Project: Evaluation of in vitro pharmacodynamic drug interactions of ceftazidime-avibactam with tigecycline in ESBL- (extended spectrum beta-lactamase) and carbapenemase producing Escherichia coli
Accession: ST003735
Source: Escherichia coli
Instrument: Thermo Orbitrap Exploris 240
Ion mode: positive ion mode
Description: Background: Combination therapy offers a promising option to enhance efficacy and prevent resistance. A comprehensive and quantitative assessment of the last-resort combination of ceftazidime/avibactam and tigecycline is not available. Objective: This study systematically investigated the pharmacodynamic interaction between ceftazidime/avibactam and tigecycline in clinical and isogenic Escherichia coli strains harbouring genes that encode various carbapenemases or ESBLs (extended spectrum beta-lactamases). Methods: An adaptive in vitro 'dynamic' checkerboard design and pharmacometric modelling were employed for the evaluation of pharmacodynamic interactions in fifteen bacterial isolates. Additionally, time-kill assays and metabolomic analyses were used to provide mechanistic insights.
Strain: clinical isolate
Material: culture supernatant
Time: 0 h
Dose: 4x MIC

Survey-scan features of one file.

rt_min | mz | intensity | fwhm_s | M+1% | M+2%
0.86 | 429.2705 | 1.2e6 | 7 | - | -
0.86 | 498.3029 | 1.2e6 | 5 | - | -
0.86 | 457.2654 | 1.2e6 | 9 | - | -
0.86 | 471.2922 | 1.2e6 | 3 | - | -
0.86 | 390.2021 | 1.1e6 | 11 | - | -
0.86 | 481.2618 | 1.1e6 | 4 | - | -
0.86 | 324.1916 | 1.1e6 | 11 | - | -
0.86 | 511.2871 | 1.0e6 | 6 | - | -
0.86 | 683.3716 | 1.0e6 | 3 | - | -
0.86 | 385.2444 | 1.0e6 | 7 | - | -
0.86 | 612.3346 | 9.2e5 | 4 | - | -
0.86 | 541.2617 | 7.6e5 | 4 | - | -
0.86 | 346.2334 | 7.1e5 | 8 | - | -
0.86 | 460.2636 | 6.2e5 | 8 | - | -
0.86 | 561.7980 | 5.9e5 | 8 | - | -
0.86 | 459.2809 | 5.8e5 | 4 | - | -
0.88 | 369.1654 | 2.6e6 | 7 | 21 | -
0.88 | 553.8009 | 8.5e5 | 7 | 72 | -
0.91 | 303.2137 | 1.4e6 | 6 | - | -
0.91 | 403.1497 | 1.1e6 | 9 | 22 | -
0.91 | 376.2551 | 1.1e6 | 6 | - | -
0.91 | 527.2819 | 9.6e5 | 11 | 29 | -
0.91 | 179.1542 | 7.9e5 | 10 | - | -
0.92 | 497.2712 | 3.2e6 | 7 | 24 | -
0.92 | 227.1389 | 2.7e6 | 15 | 13 | -
0.92 | 374.2283 | 2.1e6 | 16 | 17 | -
0.92 | 411.2600 | 2.0e6 | 15 | 21 | -
0.92 | 479.2626 | 1.3e6 | 8 | 21 | -
0.92 | 261.1268 | 1.2e6 | 12 | - | -
0.92 | 291.1701 | 9.2e5 | 10 | - | -
0.92 | 440.2500 | 8.3e5 | 13 | - | -
0.92 | 586.2864 | 7.2e5 | 6 | 35 | -
0.92 | 397.2444 | 6.2e5 | 12 | - | -
0.92 | 519.2534 | 6.1e5 | 5 | - | -
0.92 | 433.2422 | 6.1e5 | 7 | - | -
0.94 | 275.2075 | 6.8e6 | 8 | - | -
0.94 | 332.2177 | 4.7e6 | 19 | - | -
0.94 | 118.0861 | 4.1e6 | 21 | - | -
0.94 | 415.2548 | 3.9e6 | 12 | 21 | -
0.94 | 191.1541 | 2.8e6 | 13 | 17 | -
0.94 | 463.2887 | 2.0e6 | 9 | 28 | -
0.94 | 270.1923 | 1.8e6 | 11 | - | -
0.94 | 371.2286 | 1.3e6 | 13 | 20 | -
0.94 | 213.1232 | 1.3e6 | 20 | - | -
0.94 | 170.1174 | 7.3e5 | 16 | - | -
0.95 | 479.2972 | 1.9e6 | 14 | 28 | -
0.95 | 364.1839 | 1.1e6 | 7 | - | -
0.95 | 355.1498 | 9.8e5 | 11 | - | -
0.95 | 328.1865 | 9.4e5 | 7 | - | -
0.95 | 165.1385 | 6.4e5 | 9 | - | -
0.95 | 657.4171 | 6.1e5 | 8 | - | -
0.97 | 132.1017 | 5.8e6 | 55 | - | -
0.97 | 376.1862 | 3.5e6 | 7 | 22 | -
0.97 | 255.1701 | 3.3e6 | 12 | - | -
0.97 | 584.3284 | 2.7e6 | 4 | - | -
0.97 | 485.2600 | 2.7e6 | 5 | - | -
0.97 | 340.1864 | 1.8e6 | 6 | - | -
0.97 | 261.1230 | 1.5e6 | 17 | 23 | -
0.97 | 259.1650 | 1.4e6 | 9 | - | -
0.97 | 321.1806 | 1.2e6 | 7 | - | -
0.97 | 360.1584 | 1.0e6 | 6 | - | -
0.97 | 225.1232 | 1.0e6 | 9 | - | -
0.97 | 151.1228 | 9.1e5 | 15 | - | -
0.97 | 243.1491 | 6.4e5 | 11 | - | -
0.99 | 243.1338 | 4.5e6 | 5 | 13 | -
0.99 | 785.5568 | 1.0e6 | 5 | - | -
0.99 | 360.1916 | 1.0e6 | 20 | - | -
0.99 | 276.2108 | 9.3e5 | 9 | - | -
0.99 | 201.1232 | 9.3e5 | 20 | - | -
0.99 | 449.2734 | 7.4e5 | 11 | - | -
0.99 | 178.0684 | 6.4e5 | 6 | - | -
0.99 | 406.1969 | 5.7e5 | 8 | - | -
1.00 | 413.2756 | 6.8e6 | 7 | 25 | -
1.00 | 366.2360 | 5.5e6 | 11 | 18 | -
1.00 | 683.4692 | 3.9e6 | 6 | 33 | -
1.00 | 382.2100 | 3.3e6 | 12 | 17 | -
1.00 | 471.2446 | 2.6e6 | 7 | 27 | -
1.00 | 385.1967 | 2.3e6 | 5 | - | -
1.00 | 150.0581 | 2.3e6 | 25 | - | -
1.00 | 199.1803 | 2.2e6 | 8 | - | -
1.00 | 350.1742 | 2.1e6 | 16 | - | -
1.00 | 709.4827 | 1.8e6 | 6 | 40 | -
1.00 | 461.2731 | 1.7e6 | 13 | 26 | -
1.00 | 783.5407 | 1.5e6 | 5 | - | -
1.00 | 588.3419 | 1.4e6 | 5 | 25 | -
1.00 | 247.1110 | 1.4e6 | 12 | - | -
1.00 | 316.1289 | 1.4e6 | 7 | 21 | -
1.00 | 754.5058 | 1.3e6 | 7 | - | -
1.00 | 185.1647 | 1.1e6 | 14 | - | -
1.00 | 380.1943 | 1.1e6 | 9 | - | -
1.00 | 707.4670 | 1.1e6 | 7 | 32 | -
1.00 | 183.1127 | 1.1e6 | 10 | - | -
1.00 | 412.2229 | 1.0e6 | 6 | - | -
1.00 | 780.5217 | 1.0e6 | 6 | 48 | -
1.00 | 586.3260 | 9.8e5 | 5 | - | -
1.00 | 333.2213 | 8.7e5 | 17 | - | -
1.00 | 228.1786 | 7.7e5 | 7 | - | -
1.00 | 173.1283 | 7.6e5 | 13 | - | -
1.00 | 675.4644 | 7.2e5 | 8 | - | -
1.00 | 343.2354 | 6.9e5 | 7 | - | -
1.00 | 443.2497 | 6.9e5 | 15 | - | -
1.00 | 298.1758 | 6.9e5 | 4 | - | -
1.00 | 345.2510 | 5.7e5 | 9 | - | -
1.02 | 588.4323 | 6.7e6 | 6 | 33 | 5
1.02 | 669.4537 | 5.5e6 | 6 | 40 | -
1.02 | 510.3281 | 4.0e6 | 7 | 27 | -
1.02 | 289.1543 | 3.9e6 | 6 | 17 | -
1.02 | 586.3803 | 3.9e6 | 9 | 31 | -
1.02 | 489.2737 | 3.8e6 | 6 | 25 | -
1.02 | 181.0970 | 3.7e6 | 19 | 11 | 44
1.02 | 360.2126 | 3.1e6 | 13 | 17 | -
1.02 | 330.2384 | 2.7e6 | 7 | 17 | -
1.02 | 376.2227 | 2.3e6 | 7 | 21 | -
1.02 | 364.2204 | 1.6e6 | 11 | 27 | -
1.02 | 505.3018 | 1.5e6 | 6 | - | -
1.02 | 295.1107 | 1.2e6 | 5 | - | -
1.02 | 445.3017 | 1.0e6 | 6 | - | -
1.02 | 756.5222 | 1.0e6 | 7 | - | -
1.02 | 766.5061 | 9.3e5 | 6 | 61 | -
1.02 | 337.2230 | 9.0e5 | 8 | - | -
1.02 | 572.3106 | 8.5e5 | 6 | - | -
1.02 | 740.4905 | 8.2e5 | 6 | - | -
1.02 | 477.2468 | 8.0e5 | 15 | - | -
1.02 | 408.2490 | 7.8e5 | 9 | - | -
1.02 | 211.1076 | 7.5e5 | 19 | - | -
1.03 | 199.1076 | 4.7e6 | 19 | 13 | -
1.03 | 659.4695 | 3.4e6 | 11 | 38 | 8
1.03 | 655.4381 | 3.4e6 | 7 | 28 | -
1.03 | 657.4538 | 3.0e6 | 11 | 39 | -
1.03 | 394.2334 | 2.5e6 | 14 | 19 | -
1.03 | 572.4011 | 1.5e6 | 15 | - | -
1.03 | 246.1826 | 1.0e6 | 10 | - | -
1.03 | 693.4515 | 9.7e5 | 6 | 47 | -
1.03 | 385.2807 | 8.9e5 | 7 | - | -
1.03 | 620.3644 | 8.0e5 | 13 | 36 | -
1.03 | 622.4167 | 7.1e5 | 7 | - | -
1.03 | 378.2133 | 7.0e5 | 18 | - | -
1.03 | 548.2837 | 7.0e5 | 8 | - | -
1.03 | 210.1348 | 6.8e5 | 5 | - | -
1.03 | 414.2346 | 6.7e5 | 16 | - | -
1.03 | 302.2072 | 6.4e5 | 18 | - | -
1.03 | 329.2199 | 6.2e5 | 7 | - | -
1.05 | 326.2071 | 4.2e6 | 18 | 17 | 10
1.05 | 314.2072 | 4.2e6 | 17 | 19 | -
1.05 | 643.4380 | 4.0e6 | 7 | 38 | -
1.05 | 242.1862 | 3.6e6 | 19 | 17 | -
1.05 | 560.4011 | 2.9e6 | 8 | 26 | -
1.05 | 199.1439 | 2.6e6 | 9 | 13 | -
1.05 | 338.2047 | 2.5e6 | 13 | 20 | -
1.05 | 318.2020 | 2.4e6 | 16 | 20 | -
1.05 | 350.2047 | 1.8e6 | 12 | - | -
1.05 | 532.3099 | 1.1e6 | 10 | - | -
1.05 | 171.1491 | 1.0e6 | 18 | - | -
1.05 | 631.4380 | 9.4e5 | 9 | - | -
1.05 | 681.4515 | 6.7e5 | 16 | 47 | -
1.05 | 641.4223 | 6.2e5 | 8 | 39 | -
1.06 | 336.1915 | 1.6e6 | 12 | - | -
1.06 | 354.1786 | 1.2e6 | 17 | - | -
1.06 | 366.1787 | 1.0e6 | 16 | - | -
1.06 | 263.1425 | 1.0e6 | 14 | - | -
1.06 | 169.0970 | 5.7e5 | 25 | - | -
1.09 | 232.1735 | 2.4e6 | 17 | - | -
1.11 | 263.1385 | 1.1e6 | 26 | - | -
1.11 | 544.3698 | 8.3e5 | 11 | 27 | -
1.14 | 70.0650 | 2.6e6 | 57 | - | -
1.14 | 88.1119 | 7.0e5 | 31 | - | -
1.22 | 155.0814 | 1.5e6 | 23 | - | -
1.29 | 118.0861 | 2.4e6 | 16 | - | -
1.34 | 90.0548 | 1.9e6 | 6 | - | -
1.39 | 154.0861 | 2.8e6 | 17 | - | -
1.42 | 354.2384 | 9.0e5 | 5 | - | -
1.45 | 341.2068 | 5.9e5 | 5 | - | -
1.46 | 340.2227 | 5.1e6 | 5 | 17 | -
1.46 | 370.2697 | 4.4e6 | 5 | 20 | -
1.46 | 297.2170 | 1.7e6 | 5 | - | -
1.46 | 120.0806 | 7.3e5 | 11 | 12 | -
1.48 | 432.2799 | 6.5e5 | 6 | 24 | -
1.48 | 283.2013 | 6.3e5 | 5 | - | -
1.48 | 476.3060 | 6.1e5 | 5 | - | -
1.49 | 154.0861 | 3.8e6 | 6 | 10 | -
1.49 | 359.2174 | 1.4e6 | 5 | 19 | -
1.49 | 327.1911 | 1.0e6 | 6 | 24 | -
1.49 | 388.2539 | 6.8e5 | 6 | - | -
1.49 | 603.3957 | 6.4e5 | 5 | 42 | -
1.49 | 283.1749 | 5.9e5 | 6 | - | -
1.49 | 344.2276 | 5.9e5 | 7 | - | -
1.49 | 381.1992 | 5.7e5 | 5 | - | -
1.52 | 304.2996 | 3.5e6 | 28 | 24 | -
1.52 | 356.2540 | 3.4e6 | 4 | - | -
1.52 | 195.1126 | 2.4e6 | 4 | 10 | -
1.52 | 333.3342 | 1.8e6 | 28 | 14 | -
1.52 | 301.2118 | 1.7e6 | 6 | 19 | -
1.52 | 239.1488 | 1.1e6 | 6 | - | -
1.52 | 344.2437 | 8.7e5 | 5 | - | -
1.52 | 252.1474 | 7.7e5 | 20 | - | -
1.52 | 313.1544 | 5.9e5 | 7 | - | -
1.54 | 368.2540 | 5.5e6 | 4 | 22 | -
1.54 | 331.2013 | 4.6e6 | 4 | 21 | -
1.54 | 144.1017 | 3.8e6 | 4 | - | -
1.54 | 287.1962 | 3.5e6 | 5 | 15 | -
1.54 | 325.1754 | 2.4e6 | 5 | - | -
1.54 | 467.3223 | 2.0e6 | 5 | 24 | -
1.54 | 363.2275 | 2.0e6 | 5 | - | -
1.54 | 365.1856 | 1.6e6 | 5 | - | -
1.54 | 357.2017 | 1.1e6 | 4 | - | -
1.54 | 386.2646 | 1.0e6 | 5 | - | -
1.54 | 102.0548 | 7.4e5 | 72 | - | -
1.54 | 112.1119 | 7.4e5 | 4 | - | -
1.55 | 261.1231 | 5.8e6 | 4 | 16 | -
1.55 | 191.1541 | 5.6e6 | 4 | - | -
1.55 | 192.1018 | 5.1e6 | 4 | - | -
1.55 | 213.1232 | 4.9e6 | 4 | - | -
1.55 | 243.1702 | 3.5e6 | 4 | - | -
1.55 | 453.3067 | 2.0e6 | 5 | 24 | -
1.55 | 202.0861 | 2.0e6 | 3 | - | -
1.55 | 311.1599 | 2.0e6 | 4 | - | -
1.55 | 323.1421 | 1.9e6 | 3 | - | -
1.55 | 273.1807 | 1.7e6 | 10 | - | -
1.55 | 321.1805 | 1.7e6 | 5 | - | -
1.55 | 312.1914 | 1.6e6 | 5 | 19 | -
1.55 | 359.1598 | 1.6e6 | 3 | - | -
1.55 | 294.1809 | 1.5e6 | 4 | - | -
1.55 | 370.2334 | 1.4e6 | 4 | - | -
1.55 | 372.2490 | 1.3e6 | 4 | - | -
1.55 | 343.1860 | 1.1e6 | 3 | - | -
1.55 | 397.2119 | 1.1e6 | 4 | - | -
1.55 | 402.2385 | 1.0e6 | 4 | - | -
1.55 | 384.2490 | 1.0e6 | 4 | - | -
1.55 | 181.1334 | 1.0e6 | 5 | - | -
1.55 | 335.1963 | 9.4e5 | 5 | - | -
1.55 | 339.1701 | 9.1e5 | 3 | - | -
1.55 | 428.2754 | 8.8e5 | 4 | - | -
1.55 | 167.0813 | 8.5e5 | 5 | - | -
1.55 | 362.2068 | 8.4e5 | 5 | - | -
1.55 | 195.1225 | 7.6e5 | 7 | - | -
1.55 | 349.2119 | 7.4e5 | 5 | - | -
1.55 | 391.1860 | 7.0e5 | 5 | - | -
1.55 | 179.1541 | 6.5e5 | 4 | - | -
1.55 | 269.1857 | 6.3e5 | 5 | - | -
1.55 | 393.2019 | 6.2e5 | 5 | - | -
1.55 | 184.1330 | 5.6e5 | 5 | - | -
1.57 | 275.1423 | 5.3e6 | 4 | - | -
1.57 | 177.1385 | 1.8e6 | 4 | - | -
1.57 | 239.1388 | 8.7e5 | 10 | - | -
1.57 | 251.1752 | 6.1e5 | 3 | - | -
1.57 | 148.1119 | 5.8e5 | 4 | - | -
1.58 | 178.0683 | 4.1e6 | 4 | - | -
1.58 | 163.1228 | 1.1e6 | 10 | - | -
1.60 | 246.2425 | 2.9e6 | 5 | 15 | -
1.60 | 120.0653 | 2.3e6 | 231 | - | -
1.60 | 171.1126 | 1.0e6 | 8 | - | -
1.60 | 373.1966 | 8.2e5 | 7 | - | -
1.60 | 86.0599 | 7.0e5 | 6 | - | -
1.62 | 243.1490 | 1.8e6 | 6 | 18 | -
1.63 | 170.1174 | 3.3e6 | 6 | 10 | -
1.63 | 603.3590 | 1.9e6 | 5 | 32 | -
1.63 | 381.1629 | 1.0e6 | 5 | - | -
1.63 | 397.1367 | 8.7e5 | 5 | - | -
1.63 | 188.1279 | 8.0e5 | 5 | - | -
1.65 | 359.1809 | 6.4e6 | 5 | 17 | -
1.65 | 243.1701 | 2.2e6 | 5 | - | -
1.65 | 515.3433 | 2.2e6 | 3 | - | -
1.65 | 280.1653 | 1.6e6 | 6 | 17 | -
1.65 | 359.2173 | 1.4e6 | 4 | - | -
1.65 | 341.1704 | 7.7e5 | 5 | - | -
1.65 | 74.0599 | 7.0e5 | 94 | - | -
1.65 | 297.1806 | 5.9e5 | 6 | - | -
1.66 | 340.2228 | 6.4e6 | 5 | 19 | -
1.66 | 257.1493 | 5.1e6 | 5 | 13 | -
1.66 | 271.1650 | 4.0e6 | 6 | 14 | -
1.66 | 358.2333 | 2.5e6 | 5 | - | -
1.66 | 329.2067 | 2.5e6 | 4 | - | -
1.66 | 416.2388 | 2.1e6 | 5 | - | -
1.66 | 589.3797 | 1.0e6 | 6 | - | -
1.66 | 279.1322 | 8.7e5 | 6 | - | -
1.66 | 140.0704 | 6.1e5 | 5 | - | -
1.68 | 344.2177 | 5.8e6 | 4 | 20 | -
1.68 | 355.1650 | 5.0e6 | 3 | - | -
1.68 | 552.3387 | 4.6e6 | 3 | - | -
1.68 | 343.1863 | 4.5e6 | 3 | - | -
1.68 | 315.1912 | 4.0e6 | 4 | 22 | -
1.68 | 345.2017 | 3.3e6 | 4 | - | -
1.68 | 414.2597 | 3.2e6 | 4 | - | -
1.68 | 305.1490 | 3.0e6 | 4 | - | -
1.68 | 402.2233 | 2.2e6 | 5 | - | -
1.68 | 420.2489 | 2.2e6 | 4 | - | -
1.68 | 400.2440 | 1.9e6 | 4 | - | -
1.68 | 349.1755 | 1.8e6 | 4 | - | -
1.68 | 411.2599 | 1.7e6 | 5 | - | -
1.68 | 363.1911 | 1.6e6 | 4 | - | -
1.68 | 337.1754 | 1.3e6 | 4 | - | -
1.68 | 402.2384 | 1.3e6 | 3 | - | -
1.68 | 283.1650 | 1.2e6 | 3 | - | -
1.68 | 404.2179 | 1.2e6 | 4 | - | -
1.68 | 228.1228 | 1.1e6 | 4 | - | -
1.68 | 406.2334 | 1.1e6 | 4 | - | -
1.68 | 442.2544 | 1.1e6 | 4 | - | -
1.68 | 214.1073 | 9.3e5 | 4 | - | -
1.68 | 372.1917 | 8.8e5 | 4 | - | -
1.68 | 182.0810 | 8.8e5 | 5 | - | -
1.68 | 285.1806 | 8.3e5 | 4 | - | -
1.68 | 354.2020 | 7.7e5 | 3 | - | -
1.68 | 156.1017 | 7.2e5 | 7 | - | -
1.68 | 273.1269 | 7.0e5 | 7 | - | -
1.68 | 430.2543 | 6.7e5 | 4 | - | -
1.68 | 686.3973 | 6.3e5 | 10 | 34 | -
1.69 | 166.0861 | 6.8e6 | 14 | - | -
1.69 | 484.2651 | 6.7e6 | 3 | - | -
1.69 | 197.1283 | 6.3e6 | 4 | 6 | -
1.69 | 247.1110 | 6.0e6 | 4 | - | -
1.69 | 360.1915 | 5.8e6 | 4 | 29 | -
1.69 | 183.0915 | 5.6e6 | 4 | - | -
1.69 | 225.1232 | 5.2e6 | 4 | - | -
1.69 | 295.1108 | 5.0e6 | 3 | - | -
1.69 | 291.1336 | 4.9e6 | 4 | - | -
1.69 | 324.1916 | 4.8e6 | 4 | - | -
1.69 | 334.1759 | 4.8e6 | 5 | - | -
1.69 | 211.1076 | 4.5e6 | 5 | - | -
1.69 | 328.1865 | 4.2e6 | 6 | 18 | -
1.69 | 390.2021 | 4.0e6 | 5 | - | -
1.69 | 261.0903 | 4.0e6 | 4 | - | -
1.69 | 72.0806 | 3.8e6 | 9 | - | -
1.69 | 424.2440 | 3.8e6 | 4 | - | -
1.69 | 618.3127 | 3.6e6 | 3 | - | -
1.69 | 123.0551 | 3.5e6 | 4 | - | -
1.69 | 468.2338 | 3.4e6 | 4 | - | -
1.69 | 669.3810 | 3.3e6 | 3 | - | -
1.69 | 244.1371 | 3.2e6 | 4 | - | -
1.69 | 201.1232 | 3.2e6 | 5 | - | -
1.69 | 438.2595 | 2.9e6 | 4 | - | -
1.69 | 183.1126 | 2.8e6 | 5 | - | -
1.69 | 298.1183 | 2.8e6 | 6 | - | -
1.69 | 301.1755 | 2.6e6 | 4 | - | -
1.69 | 338.2072 | 2.6e6 | 4 | - | -
1.69 | 377.1704 | 2.2e6 | 4 | - | -
1.69 | 330.2021 | 2.2e6 | 4 | - | -
1.69 | 370.1971 | 2.1e6 | 4 | - | -
1.69 | 326.1707 | 2.1e6 | 4 | - | -
1.69 | 242.1498 | 2.1e6 | 3 | - | -
1.69 | 293.1487 | 2.0e6 | 5 | - | -
1.69 | 457.2652 | 2.0e6 | 3 | - | -
1.69 | 602.2845 | 1.9e6 | 3 | - | -
1.69 | 413.2392 | 1.9e6 | 3 | - | -
1.69 | 312.1915 | 1.9e6 | 6 | - | -
1.69 | 158.1174 | 1.9e6 | 5 | - | -
1.69 | 372.2127 | 1.8e6 | 5 | - | -
1.69 | 137.1072 | 1.8e6 | 9 | - | -
1.69 | 570.3491 | 1.7e6 | 24 | - | -
1.69 | 408.2126 | 1.7e6 | 7 | - | -
1.69 | 365.1705 | 1.7e6 | 4 | - | -
1.69 | 172.0967 | 1.6e6 | 5 | - | -
1.69 | 296.1965 | 1.6e6 | 5 | - | -
1.69 | 452.2175 | 1.6e6 | 4 | - | -
1.69 | 208.0967 | 1.5e6 | 3 | - | -
1.69 | 120.0806 | 1.5e6 | 11 | - | -
1.69 | 699.4640 | 1.5e6 | 7 | - | -
1.69 | 378.1481 | 1.4e6 | 4 | - | -
1.69 | 167.0814 | 1.4e6 | 4 | - | -
1.69 | 228.1341 | 1.4e6 | 8 | - | -
1.69 | 371.2288 | 1.4e6 | 5 | - | -
1.69 | 346.1763 | 1.3e6 | 4 | - | -
1.69 | 596.3652 | 1.3e6 | 3 | - | -
1.69 | 313.1755 | 1.3e6 | 4 | - | -
1.69 | 329.1705 | 1.3e6 | 18 | - | -
1.69 | 367.1858 | 1.2e6 | 4 | - | -
1.69 | 570.3127 | 1.2e6 | 4 | - | -
1.69 | 568.2970 | 1.1e6 | 4 | - | -
1.69 | 287.1599 | 1.1e6 | 6 | - | -
1.69 | 364.1841 | 1.1e6 | 7 | - | -
1.69 | 325.1755 | 1.1e6 | 9 | - | -
1.69 | 385.2442 | 1.1e6 | 4 | - | -
1.69 | 212.0916 | 1.0e6 | 3 | - | -
1.69 | 556.3334 | 1.0e6 | 4 | - | -
1.69 | 228.4168 | 1.0e6 | 10 | - | -
1.69 | 323.1597 | 9.9e5 | 4 | - | -
1.69 | 233.0952 | 9.9e5 | 7 | - | -
1.69 | 496.2763 | 9.8e5 | 3 | - | -
1.69 | 169.0970 | 8.9e5 | 7 | - | -
1.69 | 519.2448 | 8.7e5 | 5 | - | -
1.69 | 143.0814 | 8.6e5 | 3 | - | -
1.69 | 378.2015 | 8.5e5 | 4 | - | -
1.69 | 314.1708 | 8.4e5 | 4 | - | -
1.69 | 380.1580 | 8.3e5 | 4 | - | -
1.69 | 157.0969 | 8.1e5 | 7 | - | -
1.69 | 468.2811 | 7.6e5 | 3 | - | -
1.69 | 469.2656 | 7.1e5 | 5 | - | -
1.69 | 225.1595 | 6.9e5 | 7 | - | -
1.69 | 478.2543 | 6.8e5 | 6 | - | -
1.69 | 464.2385 | 6.3e5 | 6 | - | -
1.69 | 299.1599 | 6.1e5 | 5 | - | -
1.69 | 305.1704 | 5.8e5 | 3 | - | -
1.71 | 620.3647 | 5.1e6 | 4 | 26 | -
1.71 | 290.1133 | 2.9e6 | 4 | - | -
1.71 | 229.1181 | 2.5e6 | 8 | 15 | -
1.71 | 683.4329 | 2.5e6 | 5 | 36 | -
1.71 | 572.3650 | 2.2e6 | 6 | 32 | -
1.71 | 600.3958 | 2.2e6 | 5 | 40 | -
1.71 | 685.4490 | 2.2e6 | 4 | 43 | -
1.71 | 669.4175 | 2.1e6 | 6 | 30 | -
1.71 | 60.0443 | 1.8e6 | 8 | - | -
